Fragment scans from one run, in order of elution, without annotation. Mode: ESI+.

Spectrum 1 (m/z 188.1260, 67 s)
146.058 100
188.127 68
128.982 34
181.956 34
163.966 32
101.964 24
123.118 22
147.063 21
118.072 20
145.954 19
170.125 19
126.015 18
143.104 18
117.981 18
168.032 18
158.078 17
128.952 17
160.028 17
184.048 17
151.010 16
75.943 16
146.999 16
162.006 16
184.978 16
171.103 15
171.131 15
86.062 15
135.944 14

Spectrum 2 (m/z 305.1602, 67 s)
225.112 100
305.157 50
247.048 21
173.066 20
201.019 18
147.079 18
263.195 17
261.052 17
262.095 17
283.916 15
229.123 15
278.069 15
228.122 15
205.075 14
167.996 14
303.116 14
213.080 13
140.981 13
209.044 13
173.124 13
244.051 13
188.125 12
242.044 12
259.043 12
159.091 12
175.070 12
233.065 12
244.073 12

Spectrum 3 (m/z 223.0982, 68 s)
166.088 100
120.082 95
214.072 92
184.005 83
188.088 80
215.104 73
205.197 71
166.996 69
129.067 64
188.127 62
203.102 61
204.098 58
137.025 57
215.076 57
177.100 56
202.096 56
173.082 52
196.087 52
199.063 52
95.052 50
113.961 50
176.040 48
177.074 48
162.054 44
181.988 43
95.083 41
161.012 41
179.103 41

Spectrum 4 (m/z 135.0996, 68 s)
111.018 100
100.007 88
114.925 84
130.046 84
97.991 77
135.104 75
89.066 71
124.034 30

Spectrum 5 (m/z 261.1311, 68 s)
261.134 100
243.138 54
226.055 36
136.081 36
76.072 35
217.067 33
242.078 33
186.109 31
203.028 31
234.118 29
198.115 28
187.022 27
220.039 27
156.989 26
183.096 25
189.126 25
203.065 24
229.120 24
237.057 23
130.050 22
186.025 22
199.004 22
222.021 22
214.026 21
223.798 20
132.096 19
244.994 18
223.212 15

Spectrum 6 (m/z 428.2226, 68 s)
228.118 100
225.111 63
327.678 60
223.093 34
363.125 26
206.137 23
328.177 22
249.139 21
125.051 19
208.035 19
342.235 18
345.124 18
209.050 18
213.950 17
224.100 17
88.120 17
242.047 17
267.155 17
216.054 17
268.129 16
236.946 16
244.087 16
382.153 16
243.085 15
388.446 15
340.653 15
208.141 15
221.076 15

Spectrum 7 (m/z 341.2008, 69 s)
228.120 100
183.099 32
229.124 29
227.110 19
211.058 15
206.139 15
134.103 14
163.071 14
334.034 14
249.083 14
179.026 13
290.106 13
323.282 13
121.001 12
181.082 12
197.013 12
244.082 12
297.083 12
195.998 12
207.052 12
262.092 11
311.135 11
313.206 10
268.129 10
291.009 10
294.086 10
319.130 10
179.111 10

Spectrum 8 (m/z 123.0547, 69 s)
123.056 100
79.019 33
88.020 21
103.033 12
82.027 10
99.999 4

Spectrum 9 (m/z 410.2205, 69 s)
206.136 100
207.141 30
365.150 25
169.021 22
251.072 22
183.105 22
229.126 21
239.093 21
225.117 18
384.955 18
100.081 18
103.073 18
208.015 17
188.075 17
189.064 17
208.107 17
400.996 16
182.083 16
205.103 16
279.147 16
177.056 13
228.121 13
207.964 13
323.228 13
205.072 12
163.008 12
341.234 12
209.070 11

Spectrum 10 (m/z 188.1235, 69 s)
146.059 100
188.127 71
170.060 47
150.063 29
129.976 28
88.952 26
153.052 26
147.064 24
118.941 24
148.975 23
159.166 23
119.975 23
100.959 21
121.975 21
169.047 21
95.046 21
149.116 21
86.942 20
113.961 20
170.965 20
184.121 19
159.973 19
118.971 19
170.019 19
132.078 17
125.984 16
159.908 16
163.960 16

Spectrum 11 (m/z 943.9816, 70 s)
943.989 100
459.005 35
524.481 31
651.065 29
550.007 27
553.626 27
429.519 26
353.980 25
591.523 25
531.115 24
737.119 24
850.784 24
228.139 24
505.798 24
230.125 23
653.505 23
729.031 23
911.754 23
771.869 23
464.509 21
509.938 21
841.077 21
929.179 20
670.114 20
206.162 19
925.658 18
537.080 17
447.102 17

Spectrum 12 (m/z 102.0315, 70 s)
88.022 100
79.015 87
97.028 51
82.025 17
91.025 15
87.896 15
87.928 14
81.908 13
100.029 12
80.013 11
90.919 6

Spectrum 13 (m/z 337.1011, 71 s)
337.105 100
335.184 49
334.954 38
223.099 36
275.115 36
103.051 35
188.061 35
195.110 35
114.101 34
107.052 34
293.015 34
330.981 33
219.134 32
314.867 32
133.096 32
225.116 31
205.101 31
203.022 30
107.084 29
321.156 29
136.073 29
157.086 29
199.063 29
311.047 29
234.005 28
265.191 27
210.029 26
309.064 26

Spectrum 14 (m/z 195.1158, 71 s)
136.071 100
105.856 52
109.955 47
113.961 46
176.981 44
121.102 44
124.037 44
177.003 41
177.108 41
108.964 38
109.062 38
133.077 33
151.098 32
157.012 31
153.015 29

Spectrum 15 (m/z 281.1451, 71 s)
169.046 100
268.070 72
136.074 58
202.059 40
167.068 35
151.074 34
127.081 34
98.977 33
168.060 32
198.163 30
225.098 30
183.113 30
221.085 29
238.997 29
265.262 28
185.017 27
232.061 27
253.062 27
141.052 27
169.016 26
223.098 26
178.106 25
240.032 24
170.053 23
188.074 23
247.158 23
145.094 23
206.142 21

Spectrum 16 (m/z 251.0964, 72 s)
251.097 100
206.129 86
146.047 58
136.075 55
93.070 54
103.073 49
209.029 48
195.101 45
123.010 43
198.953 42
229.042 42
230.049 42
120.083 41
141.092 41
197.046 41
166.087 40
183.083 38
210.070 38
141.999 36
234.078 36
235.102 35
231.924 35
234.115 35
102.021 33
211.098 33
213.996 32
228.058 30
169.075 29

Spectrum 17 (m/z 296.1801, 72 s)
183.099 100
183.050 26
257.252 20
266.144 20
97.100 19
135.117 18
183.124 18
219.169 17
181.063 16
136.065 16
201.101 15
210.970 15
135.001 15
89.104 14
277.112 14
184.107 12
99.119 11
165.088 11
257.993 11
192.146 11
217.258 11
251.040 11
182.090 11
145.101 7
286.787 7
208.992 6
280.789 5
217.058 5

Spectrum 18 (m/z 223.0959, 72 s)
171.123 100
181.083 92
185.092 83
159.123 69
159.966 62
193.030 62
201.050 62
122.069 61
167.086 60
166.090 59
182.959 59
204.107 57
207.012 57
99.044 56
205.123 55
223.094 55
167.001 53
183.091 53
207.092 51
107.084 47
159.986 47
177.105 44
105.069 43
188.123 43
177.053 36
141.947 28
191.207 26
166.184 23

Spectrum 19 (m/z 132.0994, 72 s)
132.102 100
113.960 79
88.022 59
109.024 54
118.971 49
100.031 47
118.051 46
120.026 45
95.013 41
116.069 41
115.087 35
114.107 33
117.058 30
86.101 28
122.032 28
127.051 20
115.902 12
99.030 9

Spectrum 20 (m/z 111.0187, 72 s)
87.003 100
88.021 82
88.005 45
102.031 40
91.029 39
99.010 38
79.012 30
90.941 24
97.010 22
98.941 20
98.963 17
99.971 10
89.963 8
77.995 7
87.029 4

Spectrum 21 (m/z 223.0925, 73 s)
223.093 100
194.013 40
184.000 39
97.966 37
153.025 36
177.094 35
192.094 34
166.093 33
190.055 31
120.079 31
161.020 30
211.107 30
196.982 29
205.109 28
183.093 27
181.075 27
193.974 27
177.002 26
182.986 26
141.957 25
162.980 24
214.197 23
181.927 22
205.075 22
103.073 21
159.971 18
217.126 17
217.185 10

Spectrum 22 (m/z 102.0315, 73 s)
88.022 100
79.017 82
100.032 22
97.025 21
83.112 20
102.034 20
91.024 18
83.007 11
84.958 10
100.110 10
74.992 10
91.065 6
99.975 5

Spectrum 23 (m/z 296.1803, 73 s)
183.098 100
136.035 30
292.031 30
238.890 26
206.036 25
115.038 25
249.070 25
239.234 25
136.076 24
184.104 24
230.835 24
280.196 22
258.249 21
277.071 21
114.097 21
275.207 21
237.035 20
257.249 20
95.091 20
179.068 20
220.060 18
164.912 18
285.215 18
216.051 17
125.134 16
214.078 16
259.094 16
284.080 16

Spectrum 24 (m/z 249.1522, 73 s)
136.072 100
143.102 69
162.029 50
154.083 44
189.072 40
232.094 40
226.055 37
188.039 36
206.136 36
165.797 34
181.050 32
185.003 32
216.139 32
208.995 29
135.115 27
208.949 25
209.197 13
209.237 9

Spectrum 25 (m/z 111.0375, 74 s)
97.026 100
100.035 96
107.010 85
99.014 83
98.003 82
111.041 79
87.003 77
88.005 76
109.010 72
101.088 61
100.013 28

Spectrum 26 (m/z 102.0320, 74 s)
79.016 100
88.022 77
97.030 55
80.017 19
90.014 14
95.120 14
82.018 13
102.031 13
100.037 12
84.960 10
88.100 8

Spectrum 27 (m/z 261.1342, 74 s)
261.131 100
221.091 55
86.097 45
200.073 40
155.035 39
238.054 36
183.099 34
189.929 34
198.113 34
84.041 33
227.067 33
171.035 32
217.123 31
203.028 30
243.132 30
88.048 29
133.063 29
158.970 29
174.996 28
244.120 28
137.028 27
249.057 26
132.099 26
216.148 26
199.097 25
191.053 23
173.058 22
233.236 20

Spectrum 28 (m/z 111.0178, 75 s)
79.017 100
87.006 95
92.005 86
99.015 80
97.993 76
106.012 73
84.958 61
102.053 49
83.047 44
88.864 21
91.986 21
109.027 21
88.021 20
108.970 18

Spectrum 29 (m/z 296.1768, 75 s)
183.098 100
286.184 22
268.093 21
279.154 21
291.209 20
279.916 20
239.083 19
177.108 18
250.936 18
229.063 18
239.117 18
121.102 17
275.250 17
118.096 17
117.084 16
228.109 16
183.032 15
184.100 14
207.144 14
279.227 14
277.109 13
230.922 11
182.093 11
256.041 11
267.025 10
260.316 7
277.192 6

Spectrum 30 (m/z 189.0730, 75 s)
144.077 100
146.058 90
189.073 69
147.060 43
89.044 36
125.092 33
143.014 32
154.968 32
145.083 31
141.052 30
145.010 30
118.066 29
143.996 27
119.976 26
107.098 26
143.039 26
143.066 25
165.040 25
84.967 24
167.960 24
171.986 24
130.964 24
173.087 24
111.075 23
125.986 23
166.018 23
170.065 23
97.965 22

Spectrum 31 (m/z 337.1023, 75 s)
183.102 100
337.102 91
205.132 89
230.862 80
133.098 78
195.071 71
277.136 69
289.093 67
168.060 66
277.053 66
314.144 66
114.101 64
93.924 63
194.979 62
127.101 61
165.068 61
188.067 61
205.103 60
228.981 60
225.107 58
223.094 56
179.066 52
207.098 52
248.973 52
294.079 51
134.913 50
217.070 50
244.085 50

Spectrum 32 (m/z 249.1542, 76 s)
249.155 100
136.073 86
238.050 59
186.095 52
209.081 50
228.103 50
212.244 45
213.074 44
202.028 43
194.049 42
183.123 41
189.135 41
202.085 41
143.114 38
231.013 38
178.079 38
207.063 38
149.074 37
136.095 36
234.124 36
188.069 35
195.065 35
185.062 34
215.122 34
233.023 33
166.089 33
185.005 33
200.070 33

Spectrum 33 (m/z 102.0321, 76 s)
88.023 100
79.015 82
100.031 44
97.027 43
82.021 16
91.027 15
84.960 12
88.918 10
92.968 9

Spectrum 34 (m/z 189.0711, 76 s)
146.060 100
144.074 67
147.063 65
173.960 53
154.053 50
143.074 45
166.077 45
106.077 43
84.958 41
102.055 41
130.962 41
170.062 41
125.986 40
118.066 40
169.995 39
153.106 37
117.062 35
165.933 35
101.965 34
158.058 33
148.068 33
115.040 31
159.071 31
170.024 31
127.071 30
129.971 30
166.113 29
182.967 29

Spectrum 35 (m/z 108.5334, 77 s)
98.511 100
97.513 40
98.016 40
96.464 37
87.018 10
90.526 10

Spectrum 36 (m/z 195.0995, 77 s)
136.073 100
166.059 65
173.061 60
129.978 57
184.045 56
188.112 54
184.070 54
160.076 53
188.066 53
112.016 52
190.987 52
96.074 51
137.016 51
191.113 50
132.995 47
149.958 47
130.966 46
138.061 45
147.062 45
129.099 43
176.070 41
97.989 38
143.955 38
109.962 32
158.018 30
189.962 29
188.137 22
171.056 18

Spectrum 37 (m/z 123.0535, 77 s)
123.053 100
88.024 45
102.033 21
111.038 17
120.048 16
91.023 15
116.069 14
82.027 14
110.976 12
102.013 12
104.025 11
106.014 11
121.032 5

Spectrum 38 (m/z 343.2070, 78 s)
183.099 100
163.074 32
184.109 28
316.122 21
201.073 19
203.014 18
341.179 18
289.930 18
133.889 18
193.047 18
222.033 18
181.085 17
327.039 17
322.134 15
278.958 15
143.108 15
231.137 15
209.004 14
221.035 14
228.120 14
148.058 13
256.901 13
201.146 13
236.178 13
246.070 13
278.061 13
174.083 12
163.028 12

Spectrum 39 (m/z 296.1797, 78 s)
183.098 100
182.989 32
257.243 24
171.043 22
125.136 22
182.091 21
89.059 21
113.131 21
86.096 20
156.085 20
229.989 20
211.026 20
181.082 20
234.005 19
202.991 18
255.226 18
226.016 17
123.083 16
235.124 15
239.231 15
247.192 14
232.923 14
219.054 13
261.094 13
184.097 12
187.030 12
179.103 12
256.991 11

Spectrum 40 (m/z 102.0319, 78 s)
79.016 100
88.022 68
100.030 42
91.026 29
86.901 17
81.049 15
82.025 15
84.959 15
79.003 14
97.026 14
79.099 8
92.066 6
90.932 5
82.094 4

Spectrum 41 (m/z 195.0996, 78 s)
136.073 100
195.102 75
85.909 57
173.050 54
172.054 47
179.988 43
149.094 42
109.101 41
121.029 40
173.934 40
193.099 40
131.010 38
115.085 37
183.102 36
184.951 36
193.188 36
94.980 35
178.021 35
137.072 34
154.960 33
188.129 31
165.017 31
166.981 31
176.987 30
153.052 22
152.953 7

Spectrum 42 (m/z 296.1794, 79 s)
183.098 100
184.101 24
260.984 22
277.132 20
168.982 19
123.079 18
248.000 18
234.115 17
116.069 16
229.048 16
239.228 15
185.005 15
161.131 13
166.082 13
179.044 13
259.068 13
261.119 13
265.333 13
254.118 12
181.087 11
275.013 11
225.015 10
257.262 10
279.134 9
167.076 8
116.845 7
257.153 6

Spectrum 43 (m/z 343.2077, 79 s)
183.098 100
163.076 26
214.072 17
133.082 15
181.079 15
137.058 14
327.207 14
157.092 14
207.146 13
213.072 13
224.985 13
131.058 12
301.044 12
184.101 12
247.129 12
195.101 11
244.017 11
230.125 11
185.021 11
197.077 11
200.101 11
212.039 11
228.118 11
324.130 10
324.966 10
207.015 10
319.133 10
173.056 10

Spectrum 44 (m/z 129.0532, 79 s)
127.047 100
111.046 88
112.008 82
101.055 79
98.986 77
83.052 73
110.014 27

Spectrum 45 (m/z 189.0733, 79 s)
146.056 100
144.082 31
171.058 29
160.074 27
182.983 24
189.075 24
165.080 23
84.962 22
120.976 22
112.996 21
148.063 20
167.965 20
113.969 20
179.082 20
130.971 19
138.080 19
118.067 18
141.997 18
170.059 18
132.076 17
119.071 17
145.113 16
105.952 14
165.959 12
170.151 12
145.133 11
169.959 10
143.080 7

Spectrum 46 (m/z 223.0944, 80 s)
120.081 100
216.979 77
165.124 75
177.099 73
149.023 71
200.123 66
188.088 65
181.070 64
167.094 59
203.962 57
207.132 56
117.038 54
166.089 54
211.005 53
141.954 52
205.092 52
202.158 50
134.943 47
98.968 43
137.095 41
171.142 37
168.993 34
187.065 30
166.811 25
128.031 24
183.061 24
219.281 23
168.075 17

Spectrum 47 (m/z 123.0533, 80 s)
123.054 100
88.020 26
93.922 25
105.002 24
97.985 24
100.029 22
104.006 19
106.003 19
96.044 18
106.028 17
95.085 16
108.027 14
98.939 11
102.029 6

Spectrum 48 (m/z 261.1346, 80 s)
203.104 100
201.067 77
132.103 76
199.068 72
219.039 72
183.097 69
244.127 67
259.180 67
150.062 64
162.077 64
243.138 63
101.056 62
182.080 62
184.094 62
212.897 60
174.998 57
149.101 56
171.032 53
173.050 53
186.103 53
197.122 53
213.970 49
97.063 47
217.079 45
244.032 44
181.047 41
198.914 41
201.177 38

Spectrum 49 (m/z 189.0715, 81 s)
146.059 100
147.061 90
156.086 40
146.086 37
142.065 33
149.950 33
118.061 32
153.126 31
170.060 29
170.120 29
143.077 29
155.072 28
167.967 28
133.967 27
119.077 26
143.995 26
132.121 24
178.076 24
125.983 23
128.151 23
130.043 23
141.959 22
135.084 22
105.030 21
169.075 21
160.071 20
171.063 20
149.103 18

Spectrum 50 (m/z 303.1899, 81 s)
303.194 100
240.161 67
199.066 54
225.089 48
279.024 44
280.149 44
231.082 43
183.088 43
229.126 43
123.114 41
213.100 41
181.052 38
116.067 37
301.186 37
114.111 36
115.085 36
118.046 36
170.096 36
263.085 36
123.081 35
263.010 35
173.047 34
261.061 34
262.920 34
221.073 33
137.058 33
203.022 33
263.043 33

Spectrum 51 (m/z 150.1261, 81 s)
150.127 100
135.101 4
113.935 4
139.036 4
141.043 4
126.019 4
88.013 4
110.010 4
133.047 4
138.040 4
82.020 3
118.046 3
128.022 3
90.977 3
106.020 3
132.003 3
145.025 3
113.965 2
105.034 2
104.009 2

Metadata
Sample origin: Homo sapiens
Acquired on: maXis
Material: hand skin swab
Extract: ethanol-water (1:1)
Time: 4 months after first collection (Time2)
Method: maXis Impact, ESI positive
Data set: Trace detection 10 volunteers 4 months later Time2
